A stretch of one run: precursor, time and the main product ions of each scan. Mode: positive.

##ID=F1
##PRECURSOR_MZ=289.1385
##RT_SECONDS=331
#m/z;intensidade
206.080;9
221.084;11
233.083;43
234.091;100
235.093;34
247.099;26
248.108;42
259.098;12
260.104;10
273.118;12

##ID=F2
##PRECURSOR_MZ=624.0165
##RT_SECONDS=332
#m/z;intensidade
290.926;3
331.951;3
413.969;3
455.985;5
475.989;5
477.991;5
540.003;16
541.007;3
558.013;5
622.028;100

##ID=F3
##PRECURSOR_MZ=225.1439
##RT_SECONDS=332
#m/z;intensidade
84.076;20
121.065;36
135.048;22
149.099;26
165.132;21
168.081;53
177.092;38
179.145;27
195.104;57
210.129;100

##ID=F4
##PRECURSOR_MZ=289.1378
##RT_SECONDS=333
#m/z;intensidade
140.086;38
147.011;38
222.086;39
233.080;100
234.090;83
235.093;74
247.966;37
248.107;95
274.129;49
287.252;50

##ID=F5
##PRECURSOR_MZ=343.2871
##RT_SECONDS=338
#m/z;intensidade
73.904;5
104.994;8
109.068;4
109.100;5
183.174;11
240.233;100
241.036;4
241.236;11
242.240;7
262.978;6

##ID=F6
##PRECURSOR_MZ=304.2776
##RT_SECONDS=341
#m/z;intensidade
88.076;11
113.056;11
122.082;14
135.099;14
161.137;12
175.085;14
249.198;11
256.263;100
257.270;19
302.263;13

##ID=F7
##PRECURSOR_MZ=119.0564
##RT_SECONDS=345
#m/z;intensidade
92.045;13
99.127;8
106.065;6
117.049;8
119.059;100

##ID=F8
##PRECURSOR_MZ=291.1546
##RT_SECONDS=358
#m/z;intensidade
159.091;19
210.140;19
222.105;19
233.926;21
234.096;20
248.110;100
249.114;20
274.140;17
289.096;18
289.207;18

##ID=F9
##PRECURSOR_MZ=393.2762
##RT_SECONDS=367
#m/z;intensidade
209.131;6
218.127;2
275.177;4
292.205;8
293.191;6
302.188;12
303.194;4
376.262;100
377.263;30
378.267;4

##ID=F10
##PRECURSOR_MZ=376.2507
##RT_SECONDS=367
#m/z;intensidade
124.092;20
125.076;27
208.149;28
209.127;23
210.131;44
275.178;32
292.204;92
293.193;48
294.217;21
302.185;100

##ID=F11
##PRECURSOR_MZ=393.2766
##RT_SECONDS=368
#m/z;intensidade
209.129;8
275.180;3
292.202;12
293.189;9
302.186;14
303.189;3
358.248;4
376.261;100
377.263;24
378.266;4

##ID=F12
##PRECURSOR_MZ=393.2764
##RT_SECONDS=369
#m/z;intensidade
209.132;5
218.136;4
275.184;4
292.203;9
293.186;7
294.192;7
302.188;15
376.260;100
377.264;20
378.267;6

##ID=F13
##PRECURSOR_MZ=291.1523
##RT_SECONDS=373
#m/z;intensidade
95.055;38
100.976;41
136.132;45
159.025;39
173.123;39
235.101;56
245.059;45
247.096;95
248.108;100
249.113;73

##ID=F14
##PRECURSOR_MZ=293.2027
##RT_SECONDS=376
#m/z;intensidade
109.080;11
110.054;12
190.990;13
198.110;13
222.099;11
230.001;16
235.095;15
248.109;31
278.158;12
291.160;100

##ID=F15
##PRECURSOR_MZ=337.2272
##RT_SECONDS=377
#m/z;intensidade
104.990;91
127.042;93
129.057;93
154.124;88
184.981;78
185.113;91
187.001;71
190.183;80
256.961;73
263.883;100

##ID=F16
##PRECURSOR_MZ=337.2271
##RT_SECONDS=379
#m/z;intensidade
127.033;69
129.056;65
148.869;65
186.998;53
192.965;58
256.960;100
259.098;62
312.157;51
319.906;58
323.151;73

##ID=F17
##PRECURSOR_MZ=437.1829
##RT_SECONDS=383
#m/z;intensidade
119.081;70
119.097;100
120.089;78
127.007;75
137.085;100
178.092;77
189.060;87
287.981;67
305.142;69
320.187;66

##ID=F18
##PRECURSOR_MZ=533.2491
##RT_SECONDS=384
#m/z;intensidade
99.872;14
104.991;22
119.059;100
173.086;13
187.002;11
202.865;13
223.096;14
268.995;21
305.907;15
413.170;12

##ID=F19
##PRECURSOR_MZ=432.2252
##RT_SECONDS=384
#m/z;intensidade
107.085;28
111.043;12
119.084;100
120.084;11
129.053;11
133.061;16
135.081;67
136.081;16
186.998;17
281.136;16

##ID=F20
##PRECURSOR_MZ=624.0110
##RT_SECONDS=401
#m/z;intensidade
290.930;4
331.954;4
391.972;4
455.984;4
475.986;5
477.990;9
478.995;4
540.011;17
558.015;5
622.029;100

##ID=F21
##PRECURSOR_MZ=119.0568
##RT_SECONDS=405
#m/z;intensidade
91.909;12
92.047;23
93.055;11
119.059;100

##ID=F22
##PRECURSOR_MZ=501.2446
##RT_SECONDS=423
#m/z;intensidade
104.991;89
155.096;53
159.072;53
203.058;41
223.086;40
234.855;46
254.984;53
269.004;100
344.221;43
480.976;44

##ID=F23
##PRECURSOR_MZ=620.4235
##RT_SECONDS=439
#m/z;intensidade
290.933;36
291.937;38
351.014;32
393.967;62
413.979;35
455.994;40
475.999;51
477.987;46
540.009;100
558.019;53

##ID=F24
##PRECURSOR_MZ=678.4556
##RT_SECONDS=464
#m/z;intensidade
186.995;21
268.998;34
291.228;22
439.204;24
495.259;57
496.266;26
551.324;100
607.390;81
608.405;25
663.451;53

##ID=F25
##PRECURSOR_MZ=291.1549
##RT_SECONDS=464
#m/z;intensidade
128.968;57
140.121;54
163.051;59
193.073;59
210.088;64
235.098;59
248.108;100
248.144;88
249.104;57
249.958;72

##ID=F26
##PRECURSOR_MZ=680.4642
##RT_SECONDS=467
#m/z;intensidade
104.992;21
439.197;31
495.261;78
496.270;43
551.326;100
552.356;30
607.398;46
608.393;28
663.452;68
664.459;28

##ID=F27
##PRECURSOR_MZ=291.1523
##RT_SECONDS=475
#m/z;intensidade
151.120;45
168.063;31
171.085;34
200.144;29
208.093;32
221.110;31
224.107;33
234.833;33
248.105;100
249.115;38

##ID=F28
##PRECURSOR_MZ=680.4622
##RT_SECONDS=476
#m/z;intensidade
268.997;24
495.268;70
496.265;31
551.329;100
552.341;23
607.388;90
608.379;34
609.421;20
663.459;30
664.467;33

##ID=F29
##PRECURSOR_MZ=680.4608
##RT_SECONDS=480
#m/z;intensidade
186.996;17
383.143;18
495.269;100
496.263;37
551.330;63
552.333;30
607.391;43
608.392;44
663.453;90
664.451;45

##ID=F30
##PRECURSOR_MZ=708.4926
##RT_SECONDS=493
#m/z;intensidade
186.995;29
228.990;41
270.017;20
330.001;17
378.965;18
495.256;34
551.326;100
552.337;33
607.395;51
663.455;35

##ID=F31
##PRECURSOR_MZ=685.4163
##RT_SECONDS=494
#m/z;intensidade
158.916;46
186.991;71
254.984;51
268.997;69
369.911;47
374.881;50
496.311;46
497.279;100
553.332;57
675.109;52

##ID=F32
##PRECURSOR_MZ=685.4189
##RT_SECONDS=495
#m/z;intensidade
104.988;70
304.971;82
320.082;57
348.894;61
365.208;57
380.963;60
440.211;100
496.276;76
545.823;60
609.394;99

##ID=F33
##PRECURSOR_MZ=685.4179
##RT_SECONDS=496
#m/z;intensidade
104.991;64
205.149;59
266.890;67
269.004;86
357.139;78
552.341;66
553.335;100
609.417;60
665.452;62
669.140;58

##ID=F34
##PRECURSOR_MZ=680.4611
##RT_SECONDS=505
#m/z;intensidade
269.001;30
439.205;35
495.263;98
496.268;68
551.328;90
552.331;23
607.391;100
608.396;26
663.447;60
664.453;30

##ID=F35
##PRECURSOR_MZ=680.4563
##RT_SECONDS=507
#m/z;intensidade
269.000;29
439.206;22
495.265;100
496.270;38
551.327;88
552.333;39
607.391;84
608.399;34
663.452;44
664.452;25

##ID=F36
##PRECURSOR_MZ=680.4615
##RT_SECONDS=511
#m/z;intensidade
186.994;20
269.001;38
495.265;81
496.269;26
497.278;15
551.327;100
552.324;23
607.394;58
608.392;49
663.448;42

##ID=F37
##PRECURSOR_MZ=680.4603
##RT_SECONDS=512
#m/z;intensidade
439.203;50
495.265;90
496.277;34
551.330;68
552.336;36
607.392;100
608.402;44
609.402;28
663.455;63
664.459;26

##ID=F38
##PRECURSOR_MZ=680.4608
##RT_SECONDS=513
#m/z;intensidade
186.999;14
269.000;26
495.267;86
496.266;47
551.332;100
552.332;47
607.396;75
608.387;34
663.457;53
664.464;23

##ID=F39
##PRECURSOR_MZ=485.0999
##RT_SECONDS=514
#m/z;intensidade
186.994;39
207.029;58
208.027;44
226.062;35
227.038;56
227.066;45
283.048;83
299.061;41
301.063;100
302.068;34

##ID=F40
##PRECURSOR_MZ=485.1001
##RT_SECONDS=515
#m/z;intensidade
113.092;42
207.037;54
208.042;58
210.026;46
226.051;51
227.038;41
282.041;61
283.052;62
301.057;100
465.032;46

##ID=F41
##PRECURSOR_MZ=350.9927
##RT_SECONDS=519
#m/z;intensidade
65.990;18
93.991;14
104.991;100
148.116;15
179.110;13
184.885;32
186.994;67
187.021;20
201.872;14
257.296;16

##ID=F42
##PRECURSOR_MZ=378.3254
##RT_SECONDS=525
#m/z;intensidade
104.993;100
129.987;71
133.096;70
135.007;60
184.888;59
190.894;60
226.086;66
229.004;86
263.116;62
339.259;74

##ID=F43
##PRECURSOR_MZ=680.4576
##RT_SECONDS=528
#m/z;intensidade
186.994;28
439.201;35
495.267;98
496.272;31
551.328;100
552.334;69
607.388;87
608.391;40
663.451;78
664.462;46

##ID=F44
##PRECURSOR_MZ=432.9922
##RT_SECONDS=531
#m/z;intensidade
58.002;11
92.041;13
104.991;100
184.890;21
185.901;12
186.892;13
186.993;87
268.998;30
301.216;15
431.327;12

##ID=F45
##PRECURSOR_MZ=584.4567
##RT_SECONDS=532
#m/z;intensidade
89.058;27
104.990;37
177.117;38
186.996;58
269.001;100
270.013;28
371.241;35
481.267;29
504.367;26
567.455;32

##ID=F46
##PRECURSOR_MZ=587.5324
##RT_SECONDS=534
#m/z;intensidade
104.993;98
133.084;84
228.990;91
270.995;87
283.092;85
284.851;84
301.865;91
316.936;100
448.937;91
527.391;85

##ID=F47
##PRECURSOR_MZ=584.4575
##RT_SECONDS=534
#m/z;intensidade
104.992;42
176.055;24
186.995;99
239.245;26
254.979;26
268.997;100
282.911;24
293.989;24
417.362;24
450.983;29

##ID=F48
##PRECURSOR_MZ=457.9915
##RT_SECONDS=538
#m/z;intensidade
104.991;62
156.078;39
184.889;54
186.996;100
187.998;52
221.146;38
294.006;40
294.989;48
334.983;41
363.276;43

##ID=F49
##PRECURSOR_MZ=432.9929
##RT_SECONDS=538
#m/z;intensidade
104.991;100
120.965;16
154.980;13
184.892;24
186.892;21
186.997;74
207.881;13
268.998;49
269.058;14
413.252;14

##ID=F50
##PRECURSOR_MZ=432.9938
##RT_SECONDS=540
#m/z;intensidade
104.993;79
105.027;12
184.892;62
186.998;100
188.004;16
189.974;12
202.906;11
227.194;11
266.895;15
269.002;29

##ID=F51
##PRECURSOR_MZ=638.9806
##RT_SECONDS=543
#m/z;intensidade
186.993;34
226.878;20
228.987;100
244.952;16
269.008;24
310.312;30
329.006;16
378.028;16
391.307;15
392.990;32

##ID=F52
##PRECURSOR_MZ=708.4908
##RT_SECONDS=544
#m/z;intensidade
439.207;13
495.268;95
496.273;29
551.331;93
552.334;29
553.343;16
607.396;100
608.397;41
663.456;70
664.459;39

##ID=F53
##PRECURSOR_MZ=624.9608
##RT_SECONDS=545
#m/z;intensidade
228.985;37
268.998;21
298.103;13
430.897;15
478.001;33
540.000;16
558.037;19
622.035;100
623.028;35
623.140;14

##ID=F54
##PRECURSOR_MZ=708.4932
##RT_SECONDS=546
#m/z;intensidade
228.987;13
439.206;14
495.270;100
496.270;19
551.333;66
552.337;26
607.396;59
608.396;35
663.457;65
664.458;27

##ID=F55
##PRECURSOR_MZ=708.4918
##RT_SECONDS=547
#m/z;intensidade
439.204;11
495.270;73
496.273;35
551.331;100
552.335;28
607.393;73
608.394;41
609.393;12
663.456;54
664.458;28

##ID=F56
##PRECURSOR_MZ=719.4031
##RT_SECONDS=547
#m/z;intensidade
104.991;40
128.955;39
175.026;38
228.985;84
269.008;56
344.895;38
392.988;100
441.246;58
473.204;45
559.875;42

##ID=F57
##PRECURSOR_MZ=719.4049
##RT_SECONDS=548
#m/z;intensidade
228.986;100
244.967;32
254.994;44
255.988;25
307.135;25
390.875;35
410.803;25
441.246;33
476.203;31
477.240;25

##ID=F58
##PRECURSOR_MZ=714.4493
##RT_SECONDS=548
#m/z;intensidade
159.076;41
268.999;23
307.132;100
308.137;29
325.140;25
363.197;27
455.186;23
472.901;25
473.193;73
474.192;49

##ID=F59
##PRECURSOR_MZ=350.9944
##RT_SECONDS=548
#m/z;intensidade
104.993;100
123.008;16
184.893;36
184.938;11
185.891;14
186.999;81
223.903;11
266.897;11
268.999;33
269.992;13

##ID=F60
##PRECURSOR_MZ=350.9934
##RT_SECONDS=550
#m/z;intensidade
104.992;100
106.009;9
128.958;7
131.140;8
161.054;7
184.891;26
185.890;11
186.997;59
224.877;12
269.001;11

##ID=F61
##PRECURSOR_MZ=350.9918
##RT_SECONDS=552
#m/z;intensidade
70.043;16
104.992;100
184.888;83
184.985;14
186.997;90
189.001;13
207.873;13
266.901;11
268.998;11
327.051;16

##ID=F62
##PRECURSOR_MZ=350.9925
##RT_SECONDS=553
#m/z;intensidade
104.992;100
105.994;8
162.943;11
184.891;47
185.017;8
186.996;43
188.003;16
215.091;8
266.891;8
269.006;12

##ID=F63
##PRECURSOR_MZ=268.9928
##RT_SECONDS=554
#m/z;intensidade
104.992;100
106.950;11
117.077;9
135.113;8
141.103;8
184.888;17
186.997;8
188.892;12
223.130;8
252.162;12

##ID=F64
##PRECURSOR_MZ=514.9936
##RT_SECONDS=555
#m/z;intensidade
104.991;58
105.992;9
151.967;8
184.892;37
186.998;100
189.020;11
266.898;19
268.906;10
268.999;35
371.160;8

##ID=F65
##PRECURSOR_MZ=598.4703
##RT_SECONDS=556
#m/z;intensidade
104.990;50
133.105;18
184.888;25
186.998;100
224.972;19
266.899;17
268.824;17
269.001;75
327.353;20
357.137;18

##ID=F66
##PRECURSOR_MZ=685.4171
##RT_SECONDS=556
#m/z;intensidade
187.002;88
189.135;56
268.994;73
291.978;61
348.895;100
495.267;70
496.280;90
497.263;98
553.332;80
665.461;76

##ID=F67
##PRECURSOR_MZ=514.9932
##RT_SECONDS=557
#m/z;intensidade
104.993;51
162.948;8
172.980;8
184.893;23
186.997;100
269.000;46
273.188;10
292.956;11
370.790;8
513.447;9

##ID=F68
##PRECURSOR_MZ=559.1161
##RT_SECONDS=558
#m/z;intensidade
225.064;38
269.002;35
281.051;69
283.051;55
299.059;38
300.061;44
301.060;53
356.073;48
357.071;100
359.063;39

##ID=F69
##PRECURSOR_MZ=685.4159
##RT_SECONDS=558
#m/z;intensidade
185.908;46
217.114;48
269.017;45
299.010;50
443.198;57
497.266;100
552.342;50
665.458;58
671.202;47
679.812;45

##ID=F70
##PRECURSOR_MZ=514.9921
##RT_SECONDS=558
#m/z;intensidade
90.864;10
104.992;60
177.118;11
184.892;28
186.996;100
228.990;15
266.894;11
269.003;58
269.052;11
271.966;10

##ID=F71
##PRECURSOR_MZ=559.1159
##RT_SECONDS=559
#m/z;intensidade
224.072;70
225.064;71
227.041;59
228.986;84
269.004;55
283.054;100
287.007;82
301.062;62
355.065;56
357.070;64

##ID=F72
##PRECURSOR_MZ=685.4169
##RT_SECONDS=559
#m/z;intensidade
164.960;58
186.999;62
239.167;71
497.265;100
498.269;80
552.318;64
587.696;61
609.397;71
631.944;64
665.479;72

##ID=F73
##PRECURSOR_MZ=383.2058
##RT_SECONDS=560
#m/z;intensidade
104.989;11
133.101;9
148.844;7
184.895;6
209.169;5
299.131;5
301.212;100
302.214;11
303.137;6
369.124;9

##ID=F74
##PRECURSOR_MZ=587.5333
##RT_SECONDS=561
#m/z;intensidade
135.123;52
177.008;50
185.158;50
251.148;100
258.889;47
319.074;50
365.974;47
371.166;50
529.879;54
585.548;53

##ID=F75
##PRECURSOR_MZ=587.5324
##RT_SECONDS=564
#m/z;intensidade
104.999;57
307.222;69
317.257;56
324.875;68
339.167;100
340.181;56
536.923;57
584.884;65
585.531;72
585.576;98

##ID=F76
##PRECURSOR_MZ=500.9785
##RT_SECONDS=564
#m/z;intensidade
91.056;14
104.991;43
129.999;16
172.982;23
184.889;27
186.996;100
188.008;18
200.999;15
266.896;17
339.168;21

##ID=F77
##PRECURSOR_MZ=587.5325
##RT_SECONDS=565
#m/z;intensidade
184.893;100
187.004;89
212.003;54
255.210;58
280.297;52
291.931;51
302.857;52
340.171;55
366.842;51
585.537;57

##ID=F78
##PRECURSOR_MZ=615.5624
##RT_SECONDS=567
#m/z;intensidade
221.091;50
227.212;46
282.285;100
327.235;47
347.007;48
355.077;45
371.168;98
373.188;55
390.435;46
531.266;52

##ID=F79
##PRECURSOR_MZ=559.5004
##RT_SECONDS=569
#m/z;intensidade
104.076;58
129.986;76
186.989;64
226.877;74
254.991;68
284.833;68
308.880;58
371.165;100
373.914;68
557.454;75

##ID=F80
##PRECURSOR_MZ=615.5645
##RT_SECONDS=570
#m/z;intensidade
184.893;54
185.892;58
226.880;52
283.318;53
346.800;55
348.898;60
356.082;56
357.065;100
357.160;60
386.950;60

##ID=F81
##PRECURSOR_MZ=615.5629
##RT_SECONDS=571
#m/z;intensidade
131.069;60
131.172;70
266.996;63
268.998;100
293.170;67
304.212;77
308.877;79
358.061;58
605.141;60
613.564;98

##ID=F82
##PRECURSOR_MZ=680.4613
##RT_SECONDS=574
#m/z;intensidade
186.998;29
269.003;23
495.268;60
496.273;24
551.332;100
552.339;60
607.391;67
608.390;30
663.458;93
664.458;36

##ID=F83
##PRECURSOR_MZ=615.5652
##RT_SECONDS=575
#m/z;intensidade
146.988;62
177.109;87
225.256;71
239.127;60
241.099;100
301.305;63
371.172;71
385.180;76
596.498;80
613.551;86

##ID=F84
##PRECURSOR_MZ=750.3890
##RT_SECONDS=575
#m/z;intensidade
215.135;14
269.006;12
387.098;11
470.763;11
685.461;14
709.385;100
710.384;51
710.472;13
711.386;77
712.379;51

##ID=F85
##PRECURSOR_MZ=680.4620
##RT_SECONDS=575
#m/z;intensidade
186.997;21
269.002;28
495.269;100
496.272;30
551.327;90
552.336;26
607.391;74
608.404;39
663.455;43
664.458;33

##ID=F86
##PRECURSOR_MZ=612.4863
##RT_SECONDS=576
#m/z;intensidade
149.044;43
282.280;96
283.285;84
299.309;58
310.313;100
327.343;63
355.074;68
356.076;42
357.072;67
565.571;45

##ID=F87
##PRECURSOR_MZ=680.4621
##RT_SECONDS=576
#m/z;intensidade
439.211;21
495.268;100
496.276;32
551.334;88
552.334;33
607.394;67
608.390;38
609.409;21
663.458;61
664.456;37

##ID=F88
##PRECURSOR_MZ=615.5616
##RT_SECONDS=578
#m/z;intensidade
162.945;66
184.890;100
186.997;87
221.141;70
223.094;80
268.995;71
289.895;72
356.082;81
357.066;75
371.157;73

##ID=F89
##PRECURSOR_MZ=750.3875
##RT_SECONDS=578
#m/z;intensidade
270.006;8
331.877;6
346.789;7
441.961;6
708.973;6
709.382;100
709.474;7
710.384;51
711.388;44
712.385;22

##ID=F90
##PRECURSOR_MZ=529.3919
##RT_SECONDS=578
#m/z;intensidade
104.991;80
127.153;93
184.215;87
186.994;87
202.977;87
203.074;82
254.975;79
385.180;100
483.311;93
486.749;84

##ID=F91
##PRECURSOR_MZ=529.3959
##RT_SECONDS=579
#m/z;intensidade
128.958;62
151.023;58
166.090;71
179.210;66
184.891;60
187.996;56
227.201;100
269.003;68
367.188;56
470.108;55

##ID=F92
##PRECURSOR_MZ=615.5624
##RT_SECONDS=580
#m/z;intensidade
184.895;100
218.994;51
227.203;63
228.989;72
266.894;84
269.013;51
269.996;50
371.168;58
428.807;50
613.549;56

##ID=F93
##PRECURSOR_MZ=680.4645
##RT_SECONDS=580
#m/z;intensidade
269.002;52
439.208;33
495.270;98
496.274;54
551.332;92
552.338;73
607.396;100
609.400;39
663.452;82
664.462;37

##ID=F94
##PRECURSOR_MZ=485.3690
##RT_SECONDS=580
#m/z;intensidade
104.994;100
128.960;48
160.069;51
164.923;50
172.985;46
184.892;57
268.999;57
310.977;50
456.654;48
483.368;46

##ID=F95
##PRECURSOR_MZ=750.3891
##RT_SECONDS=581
#m/z;intensidade
284.813;6
425.774;6
436.069;7
692.371;6
709.383;100
710.386;57
711.382;67
712.381;16
713.397;12
714.397;6

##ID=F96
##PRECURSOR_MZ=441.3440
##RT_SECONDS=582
#m/z;intensidade
107.960;63
125.125;60
136.119;60
153.056;60
184.890;78
186.992;67
226.993;64
283.271;70
430.659;61
439.343;100

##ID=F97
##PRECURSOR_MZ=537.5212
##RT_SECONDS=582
#m/z;intensidade
133.087;13
254.169;13
281.293;37
282.215;15
282.281;100
283.283;24
294.008;16
299.304;21
315.274;17
389.190;15

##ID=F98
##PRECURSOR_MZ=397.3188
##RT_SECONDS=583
#m/z;intensidade
67.024;94
131.993;83
145.112;94
201.007;91
243.132;94
249.046;77
282.288;87
297.122;70
311.304;100
395.168;89

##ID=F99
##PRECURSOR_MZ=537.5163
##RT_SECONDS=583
#m/z;intensidade
129.988;22
184.977;23
211.992;20
213.014;25
281.293;25
282.283;100
283.285;58
299.301;25
300.060;20
300.315;18

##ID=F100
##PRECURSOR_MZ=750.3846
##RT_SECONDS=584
#m/z;intensidade
166.095;7
181.234;6
269.004;5
333.266;7
447.151;5
693.359;8
709.383;100
710.385;35
711.387;35
712.390;23

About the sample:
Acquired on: impact
Preparation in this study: Sea surface water extracted on C18 or carbon solid phase; aerosol collected as sea spray; injections of 5-20 uL; reversed-phase LC on Bruker maXis Impact QTOF.
Extract: C18 solid-phase filter
Method: injection 20 uL
Material: sea surface water
Project: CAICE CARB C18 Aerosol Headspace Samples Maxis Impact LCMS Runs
